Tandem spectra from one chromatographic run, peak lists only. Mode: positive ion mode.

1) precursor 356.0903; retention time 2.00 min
136.0247: 1000
98.9304: 444
331.1036: 397
116.9452: 267
134.9593: 197
313.0910: 177
137.0296: 111
289.0891: 110
332.1065: 95
152.9728: 71
314.0959: 55
271.0771: 43
333.1082: 32
252.9502: 32
163.0432: 30
96.9821: 29
288.0416: 27
295.0791: 24
99.9345: 24
88.9568: 22
292.9660: 21
285.0892: 21
356.0908: 21
104.9580: 20

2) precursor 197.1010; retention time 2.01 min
154.0397: 1000
124.0726: 332
70.0135: 326
197.1006: 304
150.9334: 298
169.1025: 250
132.9206: 238
98.0154: 173
153.0320: 160
98.9308: 141
72.0295: 139
141.1030: 110
155.0446: 102
134.9584: 86
100.0315: 82
168.9486: 66
116.9441: 65
90.9014: 57
111.9429: 51
137.0355: 48
72.8849: 44
155.9401: 40
180.0726: 38
111.9844: 36
127.0481: 32
152.9711: 31
125.0768: 28
70.9067: 26

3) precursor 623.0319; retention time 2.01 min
623.0323: 1000
540.0029: 880
477.9833: 339
558.0146: 295
475.9877: 197
393.9604: 176
455.9808: 147
413.9683: 112
415.9634: 108
331.9392: 108
541.0038: 96
351.9470: 66
457.9768: 53
353.9433: 49
395.9562: 45
289.9253: 43

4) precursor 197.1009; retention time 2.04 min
154.0395: 1000
124.0727: 349
70.0132: 331
197.1009: 324
169.1022: 226
150.9346: 209
98.0152: 187
132.9207: 142
98.9305: 138
153.0317: 131
141.1029: 120
116.9443: 112
72.0291: 103
100.0318: 67
134.9589: 67
155.0432: 63
142.9180: 50
137.0342: 48
152.0723: 46
70.9067: 43
111.9861: 41
168.9470: 38
90.9022: 37
72.8860: 32
180.0723: 29
152.9708: 29
126.0385: 28
170.1056: 24

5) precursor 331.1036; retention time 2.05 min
149.0251: 1000
104.9904: 373
150.0298: 134
105.9959: 67
98.9304: 50
141.0662: 41
116.9432: 36
329.0693: 31
129.0741: 21
152.9785: 21

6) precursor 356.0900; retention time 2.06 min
136.0243: 1000
331.1029: 814
98.9308: 799
116.9452: 467
313.0925: 409
134.9594: 336
289.0893: 176
152.9710: 154
332.1039: 130
295.0809: 89
271.0765: 82
314.0958: 81
253.0643: 75
285.0946: 60
137.0262: 56
290.0944: 56
331.2042: 54
256.9450: 48
307.1035: 44
296.0826: 42
117.9499: 39
199.1063: 36
356.0885: 35
197.1010: 34
292.9738: 33
234.9924: 31
185.0756: 31
99.9332: 31

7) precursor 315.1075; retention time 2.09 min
149.0245: 1000
98.9307: 355
104.9894: 318
116.9454: 110
152.9749: 92
150.0278: 86
134.9601: 79
194.9742: 77
292.9671: 57
176.9599: 53
212.9812: 49
173.0978: 47
128.0696: 36
116.0292: 34
274.9523: 26
313.0919: 23
105.9939: 22
293.9657: 22
110.0281: 20
195.0851: 20

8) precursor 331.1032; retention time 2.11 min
149.0251: 1000
104.9898: 299
150.0288: 150
141.0641: 44
105.9945: 41
247.0617: 35
210.9469: 31
116.0289: 29
192.9320: 22
194.9700: 21
129.0702: 21
116.9444: 21

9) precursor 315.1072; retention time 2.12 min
149.0255: 1000
104.9905: 389
98.9306: 169
116.9448: 127
150.0287: 115
194.9718: 92
134.9585: 90
292.9702: 85
173.0977: 78
176.9575: 44
215.1140: 35
274.9545: 34
153.9834: 29
250.9530: 29
189.0123: 29
255.1511: 27
156.0382: 25
196.0412: 24
289.0876: 23

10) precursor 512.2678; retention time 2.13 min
229.0947: 1000
399.1771: 328
171.0444: 292
155.0484: 256
512.2680: 251
286.1214: 218
127.0480: 176
199.1163: 123
230.0977: 117
227.1142: 104
400.1786: 94
268.1083: 92
70.0131: 75
287.1252: 64
132.0277: 53
86.0486: 52
138.0186: 51
381.2031: 48
86.0130: 46
353.2059: 39
155.0859: 37
156.0531: 36
142.0138: 35
409.1598: 34
172.0504: 30
143.0444: 27
231.0967: 26
128.0534: 26

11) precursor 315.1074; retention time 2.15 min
149.0247: 1000
104.9897: 298
98.9305: 191
116.9446: 111
134.9612: 101
110.0286: 96
173.0976: 92
194.9719: 83
176.9585: 63
150.0303: 59
215.1111: 57
212.9853: 53
292.9665: 47
116.0304: 45
256.9454: 40
274.9516: 38
136.0291: 35
156.0432: 34
152.9710: 33
70.0135: 31
230.0446: 26
96.0343: 25
139.9709: 24
157.0622: 24
193.0655: 22
158.0578: 22
129.0659: 22
137.0339: 21

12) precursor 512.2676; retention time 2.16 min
229.0949: 1000
399.1770: 361
171.0460: 286
155.0472: 272
512.2664: 270
286.1212: 252
127.0479: 194
227.1165: 140
86.0122: 139
230.0986: 137
268.1084: 126
400.1812: 109
132.0275: 103
70.0124: 77
199.1170: 74
266.1308: 53
143.0460: 48
381.2016: 45
181.0309: 37
142.0152: 33
172.0472: 33
86.0489: 30
284.1468: 29
410.1667: 29
287.1218: 26
409.2000: 25
353.2028: 23
149.0240: 23

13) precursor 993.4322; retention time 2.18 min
790.3481: 1000
993.4308: 858
302.1193: 805
462.2150: 637
701.3011: 444
791.3536: 353
173.0611: 342
904.3862: 335
630.2608: 271
445.1848: 228
605.2776: 224
516.2316: 193
329.1178: 192
463.2103: 177
204.0573: 163
333.1668: 151
702.3065: 117
373.1663: 110
239.0788: 103
186.0469: 100
792.3509: 97
168.0336: 91
244.1082: 91
517.2315: 91
301.1251: 85
126.0172: 84
458.1737: 84
303.1238: 83

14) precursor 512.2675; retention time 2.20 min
229.0948: 1000
399.1785: 364
512.2687: 309
286.1212: 251
171.0454: 242
155.0478: 241
127.0472: 186
230.0991: 157
400.1807: 131
227.1157: 130
132.0279: 85
86.0129: 80
268.1097: 71
199.1171: 64
409.1664: 60
266.1289: 52
70.0131: 47
287.1239: 46
284.1429: 39
143.0459: 39
181.0309: 36
381.2033: 36
114.0140: 35
138.0186: 34
142.0144: 32
353.2039: 29
86.0511: 27
156.0510: 25

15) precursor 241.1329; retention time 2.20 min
98.9313: 1000
116.9453: 571
134.9599: 398
70.0133: 336
152.9739: 262
200.9884: 146
102.9240: 117
182.9787: 106
156.9403: 101
138.9804: 95
156.9929: 89
185.9642: 84
101.9045: 83
200.9551: 80
218.9660: 78
104.9930: 68
158.9718: 61
71.0176: 55
198.9607: 54
214.9825: 52
83.9958: 52
100.9581: 49
120.9364: 49

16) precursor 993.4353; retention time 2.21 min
790.3518: 1000
302.1199: 956
993.4353: 933
462.2142: 741
701.2971: 663
791.3532: 453
630.2614: 360
605.2785: 350
445.1852: 279
173.0608: 278
204.0603: 264
333.1660: 252
301.1252: 209
329.1195: 171
702.3019: 169
516.2291: 166
904.3811: 162
792.3543: 156
905.3749: 153
606.2819: 133
303.1216: 131
186.0512: 123
517.2322: 121
446.1865: 111
631.2649: 106
138.0179: 102
168.0327: 93
239.0854: 89

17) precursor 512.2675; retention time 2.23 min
229.0948: 1000
399.1784: 388
155.0479: 321
171.0454: 320
512.2669: 242
286.1222: 236
127.0475: 143
132.0284: 98
230.0990: 95
268.1082: 84
199.1168: 83
86.0117: 76
400.1802: 76
227.1140: 71
70.0126: 69
266.1288: 54
143.0457: 49
409.1631: 42
86.0485: 40
381.2017: 39
287.1257: 35
142.0136: 31
114.0137: 26
353.2075: 24
284.1447: 24

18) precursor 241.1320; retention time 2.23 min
98.9305: 1000
116.9460: 563
70.0140: 309
134.9588: 249
200.9915: 232
152.9717: 150
185.9655: 109
140.9788: 104
176.9496: 84
87.9927: 81
218.9686: 73
175.9919: 65
112.9946: 63
101.9044: 57
137.9350: 52
174.9527: 47

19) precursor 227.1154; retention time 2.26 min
86.0132: 1000
125.0323: 766
227.1168: 732
114.0134: 452
181.0668: 419
114.0494: 385
170.0376: 315
136.0753: 253
199.1174: 249
153.1040: 243
67.9974: 206
153.0681: 195
86.0487: 172
143.0446: 155
182.0845: 115
154.0894: 115
210.0857: 107
83.9937: 82
126.0151: 79
168.8889: 74
142.0400: 70
87.0165: 65
183.1174: 63
124.0774: 61
158.0626: 58
98.0158: 56
98.9281: 56
108.0379: 56

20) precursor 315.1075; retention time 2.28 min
149.0250: 1000
104.9901: 315
150.0275: 134
110.0296: 114
116.9422: 96
98.9313: 85
194.9727: 79
173.1001: 76
176.9592: 63
136.0259: 39
105.9935: 38
134.9599: 37
292.9662: 37
116.0310: 37
130.0268: 37
152.9731: 35
72.0304: 28
70.0112: 28
117.0346: 26
252.9516: 24
128.0702: 23
208.9401: 23
215.0328: 22
237.1049: 21
255.0145: 21

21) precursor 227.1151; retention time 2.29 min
227.1151: 1000
86.0122: 652
125.0309: 616
114.0496: 479
136.0744: 425
114.0134: 421
181.0661: 337
170.0363: 335
199.1166: 248
153.0681: 193
67.9967: 182
143.0447: 153
158.0644: 137
86.0490: 110
71.9931: 109
70.0130: 107
153.1033: 97
169.0302: 91
79.9992: 91
179.0852: 79
83.9955: 77
154.0897: 64
126.0145: 58
141.0308: 56
153.0300: 53
98.0019: 50
182.0894: 50
140.9774: 42

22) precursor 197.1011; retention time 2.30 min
150.9344: 1000
132.9202: 701
98.9305: 569
154.0393: 223
116.9435: 212
142.9186: 194
90.9013: 168
134.9602: 164
72.8852: 117
168.9523: 110
152.9734: 93
72.0308: 83
70.9064: 81
129.9559: 69
98.0139: 68
155.9410: 65
108.9146: 59
173.9552: 58
130.9259: 55
124.0707: 49
197.1029: 45
148.9364: 44
88.9228: 42
156.9433: 41
100.8983: 40
114.9058: 34
170.9462: 32
152.9348: 31

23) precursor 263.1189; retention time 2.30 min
120.0406: 1000
116.0303: 238
116.9450: 174
98.9318: 150
110.0293: 92
121.0439: 72
200.9902: 60
185.9648: 46
134.9572: 45
70.0144: 45
162.9867: 40
100.9361: 38
103.0112: 38
152.9738: 36
175.0593: 34
194.9713: 30
155.0247: 28
218.9583: 27

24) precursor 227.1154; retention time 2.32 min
158.0630: 1000
227.1155: 726
125.0312: 588
143.0367: 553
86.0126: 398
181.0666: 332
114.0143: 295
168.0480: 254
156.0470: 249
130.0274: 225
136.0745: 218
199.1158: 184
154.0298: 180
114.0496: 178
170.0372: 138
153.0668: 133
118.0254: 111
71.9931: 106
86.0487: 92
157.0514: 91
115.0118: 78
83.9963: 71
210.0858: 65
67.9979: 62
167.0421: 61
70.0136: 61
126.0165: 61
144.0423: 56

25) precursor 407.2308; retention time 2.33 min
230.1155: 1000
323.1824: 746
212.1021: 504
164.0746: 324
371.2067: 245
158.0628: 178
324.1837: 168
194.0896: 150
245.1170: 119
353.1923: 118
196.1049: 117
128.0688: 110
245.1624: 102
231.1219: 90
258.1118: 90
86.0478: 85
200.0999: 81
150.0312: 70
325.1971: 69
307.1842: 67
143.0436: 67
156.0327: 66
389.2238: 66
96.0007: 64
372.2130: 64
277.1758: 61
217.1316: 60
273.1179: 58

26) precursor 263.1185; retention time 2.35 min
120.0405: 1000
116.0294: 236
103.0115: 150
98.9309: 89
121.0441: 68
116.9447: 58
70.0148: 44
110.0282: 34
104.0140: 32
134.9599: 32
102.9245: 26
200.9919: 25
93.0249: 23
152.9741: 21
91.0078: 21

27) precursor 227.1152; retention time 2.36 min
158.0645: 1000
227.1170: 526
143.0366: 460
86.0478: 304
156.0483: 279
168.0486: 232
170.0364: 229
153.1054: 218
157.0554: 202
86.0120: 170
199.1188: 150
114.0138: 147
130.0271: 145
149.0731: 144
146.0246: 139
144.0487: 132
181.1035: 132
154.0279: 131
169.0573: 131
161.0719: 122
167.0421: 122
67.9959: 106
137.0710: 96
125.0327: 93
114.0498: 91
70.0139: 85
124.0718: 80
136.0707: 77

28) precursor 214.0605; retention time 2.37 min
132.9200: 1000
150.9342: 923
168.0495: 325
72.8869: 207
90.9006: 194
167.0410: 174
149.9250: 165
168.9491: 160
155.9408: 158
110.0271: 145
169.0512: 145
167.9401: 106
142.9200: 106
154.0287: 100
173.9537: 93
131.9134: 66
116.0058: 57
144.0495: 55

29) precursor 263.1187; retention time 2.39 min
120.0407: 1000
116.0297: 237
103.0107: 135
121.0446: 105
70.0136: 52
98.9311: 41

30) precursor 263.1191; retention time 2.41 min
120.0409: 1000
116.0296: 217
103.0109: 149
70.0134: 88
121.0433: 83
93.0243: 28
98.9308: 24
91.0081: 23

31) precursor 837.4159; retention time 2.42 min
837.4176: 1000
286.1223: 277
552.2747: 182
584.2662: 154
527.2411: 107
585.2701: 97
465.1882: 85
534.2618: 79
495.2512: 67
155.0480: 59
649.3312: 55
553.2742: 53
274.0729: 50
465.6876: 47
311.1573: 47
189.0574: 47
396.1763: 41
127.0500: 40
528.2410: 39
343.1491: 38
524.2777: 37
546.2272: 36
204.0587: 34
525.2802: 33
466.1859: 32
287.1218: 31
242.0884: 31
186.0451: 28

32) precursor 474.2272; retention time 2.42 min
229.0957: 1000
282.0997: 632
452.1793: 548
155.0481: 506
127.0478: 409
110.0299: 375
353.2066: 310
70.0130: 297
286.1224: 296
171.0442: 282
132.0278: 256
438.2309: 209
129.0636: 192
230.0956: 175
183.1189: 171
251.0902: 163
264.0898: 136
395.1561: 131
283.1045: 117
381.2045: 111
453.1850: 110
268.1053: 97
228.0731: 91
410.2266: 91
254.1031: 85
130.0111: 75
279.1157: 74
86.0137: 72

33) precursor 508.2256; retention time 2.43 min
143.0823: 1000
171.0439: 787
261.1025: 445
446.2026: 423
302.1016: 421
220.1026: 416
169.0650: 367
86.0489: 328
435.1816: 307
110.0293: 278
141.0658: 251
145.0607: 250
145.0141: 242
84.9797: 241
338.1197: 219
229.0917: 204
276.1206: 203
126.9999: 203
129.0632: 195
143.0442: 192
70.0125: 179
185.0631: 169
506.2227: 165
171.0812: 154
104.0103: 149
120.0403: 146
155.0463: 143
505.2487: 135

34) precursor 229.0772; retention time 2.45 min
181.0677: 1000
125.0316: 413
158.0630: 363
143.0370: 194
168.0486: 99
182.0710: 86
153.0684: 68
156.0468: 62
130.0274: 58
70.0137: 55
146.0252: 44
154.0320: 42
157.0551: 41
144.0435: 40
126.0360: 28
118.0238: 22

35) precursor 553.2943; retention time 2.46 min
155.0475: 1000
229.0940: 893
127.0481: 443
286.1216: 334
553.2971: 261
325.1747: 105
230.0983: 101
156.0490: 98
132.0275: 92
268.1463: 92
394.2351: 90
250.1340: 90
212.0762: 78
70.0145: 75
240.1475: 61
183.1209: 55
287.1262: 51
128.0498: 51
129.0640: 45
422.2363: 41
244.1073: 33
86.0490: 33
297.1757: 29
189.0575: 28
325.1446: 27
326.1772: 27
309.1397: 26
235.0612: 26

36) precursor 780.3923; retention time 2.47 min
780.3945: 1000
229.0962: 410
171.0432: 337
527.2396: 277
552.2770: 237
286.1251: 227
470.2217: 223
414.1878: 194
339.1481: 177
159.0436: 169
129.0623: 157
155.0483: 144
528.2385: 135
141.0658: 133
242.0909: 132
311.1537: 122
127.0467: 115
340.1578: 104
70.0137: 103
258.0884: 101
204.0618: 101
226.0957: 101
301.1348: 95
186.0514: 94
188.0765: 90
244.1100: 89
497.2720: 89
415.1919: 86

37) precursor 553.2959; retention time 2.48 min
155.0474: 1000
229.0950: 972
127.0476: 650
286.1224: 337
553.2979: 176
230.0982: 151
322.1013: 148
70.0130: 127
235.0596: 126
156.0498: 107
132.0281: 105
304.0877: 100
250.1336: 97
287.1249: 95
183.1205: 83
129.0633: 83
240.1476: 75
325.1682: 75
422.2310: 71
268.1465: 60
171.0436: 58
86.0491: 52
128.0512: 47
110.0295: 45
86.0122: 44
212.0779: 42
297.1780: 42
394.2318: 37

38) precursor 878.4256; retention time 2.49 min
878.4277: 1000
286.1233: 485
204.0605: 417
814.8975: 267
786.3878: 264
785.8788: 223
553.2568: 212
814.3954: 209
138.0186: 201
453.1996: 198
456.2031: 198
168.0337: 187
610.2841: 171
283.1232: 137
155.0485: 126
189.0569: 120
186.0488: 118
126.0168: 110
454.2066: 99
366.1245: 90
263.1207: 88
875.9196: 86
786.8663: 82
869.4119: 77
300.1042: 76
875.4286: 76
274.0736: 72
457.2103: 70

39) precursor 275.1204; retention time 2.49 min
70.0133: 1000
132.0429: 746
134.9592: 172
275.1179: 167
98.9312: 155
120.0390: 134
150.9338: 130
130.0285: 119
116.9460: 103
71.0166: 101
178.0585: 101
132.9195: 78
150.0589: 61
152.9722: 59
84.0320: 55
235.0524: 41
96.0382: 40
175.0889: 40
233.1091: 38
182.0308: 38
212.9845: 33
200.0520: 31
168.9909: 30
105.0277: 30
150.0333: 29
188.0538: 29
117.0165: 28
191.9480: 27

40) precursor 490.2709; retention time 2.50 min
216.0969: 1000
311.1804: 758
263.1551: 683
230.1152: 631
212.1027: 359
291.1538: 339
234.1104: 304
198.0856: 250
293.1667: 238
129.0635: 232
312.1823: 192
339.1793: 168
329.1917: 164
110.0288: 151
164.0751: 147
264.1583: 142
406.2264: 139
217.1039: 121
248.1267: 121
127.0482: 120
116.0303: 111
321.1672: 103
86.0120: 101
150.0572: 97
265.1686: 95
156.0425: 91
102.0102: 89
86.0491: 82

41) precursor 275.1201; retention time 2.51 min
70.0131: 1000
132.0433: 493
275.1210: 131
120.0400: 125
98.9311: 118
116.9444: 103
130.0265: 100
150.9348: 99
133.0452: 87
84.0313: 74
156.0469: 74
194.9726: 70
116.0294: 67
71.0161: 52
191.9420: 43
155.9390: 38
152.9782: 37
178.0563: 36
134.9585: 35
131.0330: 34
149.9285: 34
68.0006: 31
154.0351: 31
150.0546: 31
121.0428: 30
103.0101: 29
216.0813: 29
91.0079: 28

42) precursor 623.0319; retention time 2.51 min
623.0327: 1000
540.0032: 843
477.9841: 294
558.0147: 289
475.9883: 175
455.9805: 146
393.9608: 144
415.9647: 103
413.9684: 101
541.0050: 91
331.9395: 83
351.9483: 78
138.0184: 55
457.9762: 41
291.9215: 39
289.9250: 38

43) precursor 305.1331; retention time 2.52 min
112.0342: 1000
162.0594: 272
208.0704: 207
70.0123: 168
84.0324: 148
144.0456: 110
146.0614: 82
120.0405: 67
305.1299: 59
105.0267: 57
129.0649: 56
113.0396: 55
209.0748: 51
110.0278: 50
134.0598: 46
145.0466: 45
163.0639: 43
195.0677: 41
116.0304: 38
130.0300: 38
213.0848: 38
83.9958: 33
285.1057: 32
134.9556: 28
286.1160: 27
180.0740: 27
122.0199: 27
175.0887: 26

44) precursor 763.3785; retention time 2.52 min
511.2551: 1000
260.1038: 512
511.7546: 401
539.7699: 196
754.3917: 194
143.0823: 178
512.2603: 174
462.7258: 167
155.0479: 165
127.0489: 144
586.2906: 142
755.3915: 139
171.0455: 127
171.0836: 122
414.1899: 110
286.1208: 99
226.0924: 96
261.1065: 96
541.2662: 92
242.0932: 88
633.8087: 86
760.3708: 86
763.3762: 83
456.1959: 80
244.1086: 79
129.0640: 77
634.3149: 76
101.0266: 76

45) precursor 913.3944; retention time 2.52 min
204.0611: 1000
186.0470: 575
138.0187: 506
168.0338: 360
126.0186: 163
205.0648: 127
144.0318: 120
274.0764: 109
257.1021: 89
222.0738: 84
169.0369: 83
899.4048: 80
391.1679: 78
84.9820: 75
911.3758: 71
541.2496: 70
155.0457: 68
911.4451: 67
552.2812: 57
905.3992: 57
589.2429: 56
436.1669: 52
127.0176: 51
365.1647: 49
661.3130: 48
516.2507: 48
710.6311: 47
862.4053: 47

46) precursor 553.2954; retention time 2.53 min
155.0478: 1000
229.0950: 497
322.1005: 408
129.0636: 399
286.1229: 311
235.0618: 284
127.0488: 272
553.2955: 225
84.0326: 213
110.0293: 195
86.0492: 184
274.1185: 174
70.0123: 167
116.0287: 158
389.1827: 153
304.0880: 152
435.1871: 152
294.1010: 147
212.0791: 138
230.0949: 136
244.1066: 132
199.0835: 122
159.0437: 118
130.0473: 116
250.1330: 113
86.0124: 108
141.0661: 96
132.0261: 93

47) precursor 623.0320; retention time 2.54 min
623.0322: 1000
540.0031: 837
477.9833: 356
558.0150: 277
393.9614: 185
475.9870: 170
455.9803: 132
415.9628: 123
413.9683: 106
331.9396: 91
541.0056: 86
351.9459: 60
457.9766: 46
289.9245: 46
291.9210: 42
269.9192: 39
353.9430: 37

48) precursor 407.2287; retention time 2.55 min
230.1153: 1000
323.1826: 835
110.0303: 675
129.0623: 342
164.0745: 339
152.0486: 300
84.0321: 269
212.1047: 269
83.9959: 261
156.0428: 234
86.0500: 228
70.0135: 226
116.0311: 224
324.1874: 214
210.0854: 196
194.0909: 167
196.1057: 158
258.1132: 148
150.0311: 145
227.0427: 143
102.0106: 141
231.1203: 130
217.0547: 130
130.0125: 127
72.0305: 124
353.1919: 124
247.1334: 123
248.1252: 122

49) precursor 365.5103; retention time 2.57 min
110.0290: 1000
129.0639: 678
116.0298: 665
86.0488: 495
217.0574: 492
253.1082: 406
235.0957: 396
83.9966: 386
181.0318: 382
102.0111: 321
156.0438: 318
251.1283: 278
197.1015: 255
244.1077: 233
215.1152: 210
166.0285: 189
199.0447: 188
87.9922: 188
139.0133: 187
136.0024: 173
176.0874: 170
157.0280: 154
131.0795: 152
84.0328: 147
351.2371: 136
226.0946: 136
172.0299: 135
101.0266: 128

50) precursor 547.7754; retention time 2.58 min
245.0557: 1000
217.0571: 954
116.0299: 368
253.1087: 348
547.7757: 340
110.0292: 278
86.0494: 201
235.0948: 197
494.2643: 179
129.0650: 161
199.0432: 158
358.1483: 154
244.1071: 149
181.0313: 148
246.0598: 143
466.2709: 132
156.0438: 128
242.1286: 125
251.1295: 111
495.2704: 95
339.1866: 91
218.0622: 87
215.1143: 86
70.0132: 83
166.0269: 80
102.0108: 74
372.1769: 72
226.0910: 71

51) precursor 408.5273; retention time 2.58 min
110.0291: 1000
83.9964: 836
116.0296: 674
86.0489: 672
129.0644: 613
102.0112: 556
217.0565: 556
245.0558: 491
227.0430: 485
181.0322: 435
253.1084: 425
235.0971: 401
244.1069: 327
323.1821: 324
182.0163: 310
251.1289: 302
199.0443: 297
197.1010: 277
156.0433: 271
215.1145: 270
166.0290: 244
360.6768: 197
328.1008: 187
139.0126: 171
70.0132: 168
131.0793: 155
355.1537: 149
230.1147: 148

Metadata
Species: Xenorhabdus hominickii
Instrument: impact HD
Medium: DSMZ medium 830
Extract: methanol
Strain: DSM 17903
Setting: growth temperature 28 C
Study: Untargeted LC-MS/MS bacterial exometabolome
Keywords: Natural products
